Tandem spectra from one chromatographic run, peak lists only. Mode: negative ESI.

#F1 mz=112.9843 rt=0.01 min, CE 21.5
(68.9943,999)  (112.9843,89)

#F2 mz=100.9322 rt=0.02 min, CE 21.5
(99.9244,438)  (100.9025,7)  (100.9246,857)  (100.9322,999)

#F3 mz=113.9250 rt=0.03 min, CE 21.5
(60.9369,65)  (68.9942,999)  (69.9976,902)  (100.8877,69)  (113.9249,592)

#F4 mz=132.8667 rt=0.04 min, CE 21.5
(115.9194,38)  (132.8666,999)

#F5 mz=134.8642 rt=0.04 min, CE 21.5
(70.2266,19)  (134.8642,999)

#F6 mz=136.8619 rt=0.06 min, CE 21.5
(92.9182,15)  (92.9926,12)  (93.0330,27)  (93.0445,6)  (136.8616,999)

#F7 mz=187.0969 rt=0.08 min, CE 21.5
(99.9242,69)  (115.9192,41)  (116.9273,56)  (125.0959,453)  (125.8717,61)
(141.8673,69)  (142.8970,62)  (142.9434,27)  (143.8980,72)  (158.8918,110)
(159.8794,25)  (159.8920,92)  (169.0856,30)  (187.0969,999)

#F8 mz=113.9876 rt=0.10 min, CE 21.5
(68.9943,954)  (69.9976,999)  (113.9874,232)

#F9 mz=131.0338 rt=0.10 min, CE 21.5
(66.0157,152)  (85.0647,211)  (87.0436,999)  (99.9240,208)  (113.9247,269)
(128.8335,172)  (131.0335,676)

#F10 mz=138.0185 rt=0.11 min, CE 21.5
(59.5393,65)  (70.6304,422)  (92.4004,67)  (108.0204,102)  (111.0074,86)
(126.4682,71)  (138.0185,999)

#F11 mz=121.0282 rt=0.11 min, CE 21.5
(57.9742,69)  (75.8846,50)  (94.0289,67)  (121.0282,999)

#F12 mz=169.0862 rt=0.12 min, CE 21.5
(81.0330,61)  (125.0959,999)  (134.8639,77)  (153.8871,70)  (169.0862,404)

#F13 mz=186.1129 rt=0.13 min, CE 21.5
(70.9027,152)  (70.9070,90)  (73.9833,38)  (125.0960,724)  (139.8885,70)
(142.8972,109)  (142.9129,38)  (158.8923,177)  (186.1126,999)

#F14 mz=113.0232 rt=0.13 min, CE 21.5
(68.9943,999)

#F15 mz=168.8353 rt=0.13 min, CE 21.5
(71.0600,159)  (125.0599,54)  (125.0959,517)  (168.8353,999)

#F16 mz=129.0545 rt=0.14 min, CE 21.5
(84.9837,999)  (85.0278,138)  (85.0399,87)  (90.0250,81)  (99.9242,122)
(129.0547,128)

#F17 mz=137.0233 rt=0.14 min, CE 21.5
(51.0728,152)  (51.9036,170)  (77.9191,180)  (79.8900,178)  (92.9184,197)
(92.9921,245)  (93.0331,999)  (137.0233,656)

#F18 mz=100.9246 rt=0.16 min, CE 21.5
(57.0331,25)  (70.9755,128)  (76.9480,22)  (100.9246,999)

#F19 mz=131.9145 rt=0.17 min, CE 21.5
(99.9244,203)  (100.9320,82)  (110.9662,45)  (115.9194,999)

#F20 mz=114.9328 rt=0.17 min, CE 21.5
(68.9942,166)  (97.9296,74)  (99.9243,564)  (114.9327,999)

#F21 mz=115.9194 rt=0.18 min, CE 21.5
(99.9243,116)  (115.9194,999)

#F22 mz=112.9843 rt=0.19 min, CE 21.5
(68.9943,999)  (112.9842,102)

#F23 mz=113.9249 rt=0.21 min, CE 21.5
(68.9943,583)  (69.9976,497)  (71.0255,198)  (81.0245,38)  (97.9300,87)
(113.9249,999)

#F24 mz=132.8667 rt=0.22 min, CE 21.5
(100.9321,64)  (115.9194,999)  (132.8666,562)

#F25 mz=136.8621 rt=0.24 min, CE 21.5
(75.9059,17)  (92.9917,18)  (93.0331,81)  (136.8616,999)

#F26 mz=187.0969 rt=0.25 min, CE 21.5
(99.9242,44)  (113.9251,27)  (116.9268,18)  (125.0959,425)  (141.8668,25)
(142.8969,58)  (143.1066,18)  (143.8979,58)  (158.8922,99)  (159.8926,94)
(187.0968,999)

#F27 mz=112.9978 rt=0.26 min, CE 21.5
(68.9942,999)

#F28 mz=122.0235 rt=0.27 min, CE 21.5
(94.0282,286)  (95.0125,132)  (101.8555,108)  (122.0233,999)

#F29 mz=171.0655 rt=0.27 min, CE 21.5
(51.8947,102)  (62.9654,114)  (97.9298,118)  (109.0643,135)  (112.8804,111)
(113.9250,176)  (114.9329,166)  (115.9193,208)  (126.8799,712)  (127.0752,999)
(132.9109,114)  (171.0652,360)

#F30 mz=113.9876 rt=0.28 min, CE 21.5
(57.0755,63)  (59.0486,70)  (68.9942,999)  (69.9976,984)  (97.9298,245)
(113.9876,198)

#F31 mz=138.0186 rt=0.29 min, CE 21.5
(76.0328,54)  (108.0201,64)  (111.0073,77)  (138.0186,999)

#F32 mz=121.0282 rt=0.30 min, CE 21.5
(59.0816,43)  (94.0286,47)  (121.0282,999)

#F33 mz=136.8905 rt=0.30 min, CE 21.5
(61.0613,39)  (62.9595,38)  (76.9753,51)  (92.9267,44)  (92.9923,49)
(93.0332,222)  (94.8602,56)  (97.8652,48)  (136.8905,999)

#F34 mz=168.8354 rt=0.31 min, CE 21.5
(71.0487,29)  (97.0646,40)  (124.8846,39)  (125.0594,53)  (125.0959,494)
(168.8353,999)

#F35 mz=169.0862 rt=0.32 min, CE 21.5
(97.0642,70)  (120.9049,66)  (125.0590,140)  (125.0960,999)  (134.8640,91)
(134.8933,178)  (169.0857,410)

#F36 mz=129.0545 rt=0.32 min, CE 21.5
(67.9637,111)  (72.9261,94)  (84.9836,999)  (85.0279,312)  (99.9242,183)
(115.9189,110)

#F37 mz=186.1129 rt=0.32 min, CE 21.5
(53.9637,40)  (64.0222,40)  (80.0457,36)  (125.0958,662)  (141.9043,51)
(142.8968,71)  (142.9128,48)  (158.8920,129)  (186.1127,999)

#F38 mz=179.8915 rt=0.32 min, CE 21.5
(92.9185,57)  (92.9926,65)  (99.9244,45)  (100.9320,114)  (103.9643,42)
(115.9194,341)  (125.0995,44)  (134.8933,171)  (136.8709,380)  (136.9077,49)
(136.9824,999)  (163.8883,75)  (164.8882,99)

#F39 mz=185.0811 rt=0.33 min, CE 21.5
(112.0142,112)  (125.0959,214)  (139.8870,127)  (140.8666,416)  (140.8987,727)
(141.0909,999)  (156.8938,881)  (185.0811,721)

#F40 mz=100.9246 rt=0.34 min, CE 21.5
(57.0331,10)  (70.0979,64)  (70.1022,44)  (100.9245,999)

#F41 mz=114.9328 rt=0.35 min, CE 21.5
(59.0124,29)  (68.9942,70)  (97.9299,105)  (99.9243,649)  (114.9327,999)

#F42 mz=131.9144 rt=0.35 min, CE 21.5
(70.5143,127)  (99.9244,185)  (100.9321,55)  (115.9194,999)

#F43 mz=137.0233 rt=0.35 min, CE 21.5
(72.8754,171)  (93.0331,913)  (137.0233,999)

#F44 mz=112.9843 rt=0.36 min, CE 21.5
(68.9943,999)  (112.9842,92)

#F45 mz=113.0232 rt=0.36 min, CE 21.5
(68.9942,999)

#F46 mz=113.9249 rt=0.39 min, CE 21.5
(53.0541,22)  (68.9943,377)  (69.9976,336)  (96.0349,19)  (97.9300,148)
(113.9249,999)

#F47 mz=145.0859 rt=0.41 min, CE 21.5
(83.0489,45)  (99.9242,88)  (100.9322,545)  (101.9324,71)  (115.9194,999)
(116.9195,110)  (116.9273,41)

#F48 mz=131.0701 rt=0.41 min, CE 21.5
(55.9371,101)  (68.9104,100)  (69.0330,135)  (85.0641,205)  (87.0437,864)
(99.9243,965)  (113.9249,999)  (131.0702,451)

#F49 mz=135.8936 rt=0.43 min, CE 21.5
(51.4992,58)  (55.4418,57)  (71.1692,76)  (71.1730,177)  (77.2710,50)
(88.8122,66)  (96.5338,52)  (99.9243,199)  (125.6749,52)  (128.5232,56)
(135.8935,999)

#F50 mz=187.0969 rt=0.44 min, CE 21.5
(57.9741,29)  (99.9243,53)  (113.9249,60)  (115.9196,21)  (116.9272,28)
(125.0959,440)  (142.8975,22)  (142.9128,20)  (143.8976,40)  (158.8917,61)
(159.8930,75)  (187.0968,999)

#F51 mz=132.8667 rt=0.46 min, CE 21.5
(100.9323,66)  (115.9194,999)  (132.8665,136)

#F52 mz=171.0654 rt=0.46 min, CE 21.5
(71.0581,568)  (97.9298,145)  (113.9247,229)  (114.9327,242)  (115.9194,285)
(126.8796,371)  (127.0753,999)  (127.1117,137)  (134.8928,213)  (135.8937,126)
(136.8905,179)  (171.0648,298)

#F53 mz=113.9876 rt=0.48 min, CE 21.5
(68.9943,999)  (69.9976,832)  (79.9732,64)  (97.9299,541)  (107.9031,62)
(113.9876,178)

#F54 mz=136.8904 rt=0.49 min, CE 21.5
(65.9994,17)  (93.0332,105)  (116.9508,18)  (136.8905,999)

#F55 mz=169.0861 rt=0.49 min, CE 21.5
(71.0488,120)  (88.1084,70)  (88.9732,83)  (97.0641,87)  (125.0590,82)
(125.0960,999)  (134.8932,361)  (169.0863,369)

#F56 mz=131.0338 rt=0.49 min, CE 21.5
(85.0645,104)  (87.0439,539)  (87.0486,89)  (92.9246,80)  (99.9244,631)
(113.9249,999)  (131.0339,299)

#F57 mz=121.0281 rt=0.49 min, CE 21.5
(70.8618,93)  (70.8660,158)  (75.2377,42)  (94.1628,43)  (116.1710,37)
(116.9280,47)  (121.0281,999)

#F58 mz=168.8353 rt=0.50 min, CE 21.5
(70.9915,290)  (71.0486,88)  (123.0806,63)  (125.0586,64)  (125.0958,727)
(134.8932,143)  (168.8353,999)

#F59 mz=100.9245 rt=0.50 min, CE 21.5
(99.9244,436)  (100.9034,8)  (100.9246,736)  (100.9322,999)  (101.0226,7)

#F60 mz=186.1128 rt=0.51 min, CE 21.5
(106.1062,40)  (125.0959,707)  (142.8967,99)  (158.8922,117)  (186.1127,999)

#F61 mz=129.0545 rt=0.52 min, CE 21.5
(84.9839,999)  (85.0280,606)  (99.9241,618)  (129.0547,449)

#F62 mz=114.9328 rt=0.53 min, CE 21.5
(68.9942,71)  (97.9299,59)  (99.9243,607)  (114.9327,999)

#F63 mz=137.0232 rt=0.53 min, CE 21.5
(93.0329,806)  (137.0234,999)

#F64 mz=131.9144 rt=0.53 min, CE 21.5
(99.9243,173)  (100.9322,79)  (115.9193,999)

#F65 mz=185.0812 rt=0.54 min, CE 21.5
(99.9240,295)  (125.0956,193)  (140.8664,201)  (140.8986,412)  (141.0911,999)
(156.8939,750)  (185.0817,818)

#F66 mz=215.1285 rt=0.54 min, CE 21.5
(99.9249,115)  (100.9249,162)  (112.9844,215)  (120.9212,366)  (125.8719,999)
(129.0224,90)  (150.9497,89)  (157.8622,421)  (183.8564,97)  (215.1287,566)

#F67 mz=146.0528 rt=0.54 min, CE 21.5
(70.9027,153)  (90.9319,78)  (99.9244,706)  (100.9250,62)  (100.9320,69)
(101.9324,369)  (101.9395,49)  (102.9308,91)  (102.9473,40)  (115.9193,222)
(116.9196,999)  (116.9272,133)  (117.9176,194)  (117.9255,41)

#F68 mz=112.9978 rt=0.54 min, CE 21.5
(68.9943,999)

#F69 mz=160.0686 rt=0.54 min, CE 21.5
(70.9731,90)  (99.9244,332)  (100.9324,104)  (101.9323,460)  (102.9302,57)
(115.9194,361)  (116.9194,999)  (116.9272,242)  (117.9175,108)  (142.9238,53)

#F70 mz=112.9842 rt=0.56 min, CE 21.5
(68.9943,999)  (112.9842,95)

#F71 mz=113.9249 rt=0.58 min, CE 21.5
(56.0495,13)  (63.9518,14)  (68.9942,167)  (69.9976,148)  (97.9299,131)
(113.9249,999)

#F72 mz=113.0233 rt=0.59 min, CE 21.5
(68.9942,999)

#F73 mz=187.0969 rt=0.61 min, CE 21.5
(71.0953,116)  (98.9378,52)  (99.9245,76)  (113.9249,101)  (115.9196,47)
(116.9272,31)  (125.0959,578)  (142.8966,42)  (143.0706,30)  (143.8978,65)
(158.8922,58)  (159.8929,101)  (169.0866,31)  (187.0970,999)

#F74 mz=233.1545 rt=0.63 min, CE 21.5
(147.9604,10)  (160.9870,10)  (186.9458,22)  (188.9413,28)  (233.1543,999)

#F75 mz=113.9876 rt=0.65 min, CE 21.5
(52.9892,81)  (68.9943,978)  (69.9976,999)  (97.9299,752)  (97.9356,117)
(113.9876,172)

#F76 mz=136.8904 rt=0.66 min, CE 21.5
(51.9153,22)  (71.0214,114)  (85.9936,26)  (93.0331,69)  (108.0894,24)
(112.8998,24)  (136.8905,999)

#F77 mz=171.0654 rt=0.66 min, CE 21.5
(97.9301,128)  (98.9377,146)  (113.9249,205)  (114.9332,185)  (115.9192,123)
(127.0750,999)  (127.1116,169)  (171.0652,251)

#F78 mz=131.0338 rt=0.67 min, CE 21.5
(87.0437,427)  (98.9377,116)  (99.9244,595)  (113.9249,999)  (131.0336,229)

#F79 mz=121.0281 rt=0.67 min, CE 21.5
(62.0201,42)  (65.9456,43)  (68.0543,46)  (83.9930,46)  (121.0282,999)

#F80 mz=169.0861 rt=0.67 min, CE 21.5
(61.9746,75)  (125.0959,999)  (134.8934,159)  (169.0863,444)

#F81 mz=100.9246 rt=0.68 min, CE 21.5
(99.9244,441)  (100.9037,6)  (100.9246,674)  (100.9321,999)  (100.9625,5)

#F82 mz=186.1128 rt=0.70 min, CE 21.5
(59.0122,35)  (80.8796,27)  (95.8591,29)  (99.9243,53)  (125.0959,663)
(127.8880,38)  (131.0570,27)  (142.8974,52)  (158.8916,58)  (186.1127,999)

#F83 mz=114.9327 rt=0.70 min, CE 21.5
(68.9943,50)  (69.9870,171)  (69.9912,40)  (97.9299,101)  (99.9243,704)
(114.9327,999)

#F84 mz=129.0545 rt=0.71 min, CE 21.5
(71.0442,338)  (71.0483,421)  (84.9837,999)  (85.0281,337)  (99.9243,640)
(116.9269,158)  (129.0545,268)

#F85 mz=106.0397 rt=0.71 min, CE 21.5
(65.0131,568)  (89.9246,536)  (106.0394,999)

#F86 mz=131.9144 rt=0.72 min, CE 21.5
(99.9244,137)  (100.9320,69)  (115.9194,999)

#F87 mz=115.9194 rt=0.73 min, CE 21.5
(70.4065,13)  (70.4108,13)  (99.9244,113)  (115.9194,999)

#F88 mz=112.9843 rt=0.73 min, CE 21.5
(68.9942,999)  (112.9842,93)

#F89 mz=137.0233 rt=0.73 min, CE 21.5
(90.0783,152)  (93.0331,887)  (137.0230,999)

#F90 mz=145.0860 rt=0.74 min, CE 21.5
(99.9243,80)  (100.9322,692)  (101.9324,80)  (115.9194,999)  (116.9194,102)
(116.9273,54)

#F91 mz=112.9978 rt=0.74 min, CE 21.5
(68.9943,999)

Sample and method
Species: Solanum lycopersicum
MS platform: Thermo Q Exactive Plus Orbitrap
Sample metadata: method: C30 reversed phase, negative mode; material: roots; treatment: hypoxia (48 h waterlogging); extract: isopropanol/chloroform/methanol lipid extraction; strain: Moneymaker; chromatography: Reversed phase; Thermo Accucore C30 (150 x 2.1mm,2.6um)
Project: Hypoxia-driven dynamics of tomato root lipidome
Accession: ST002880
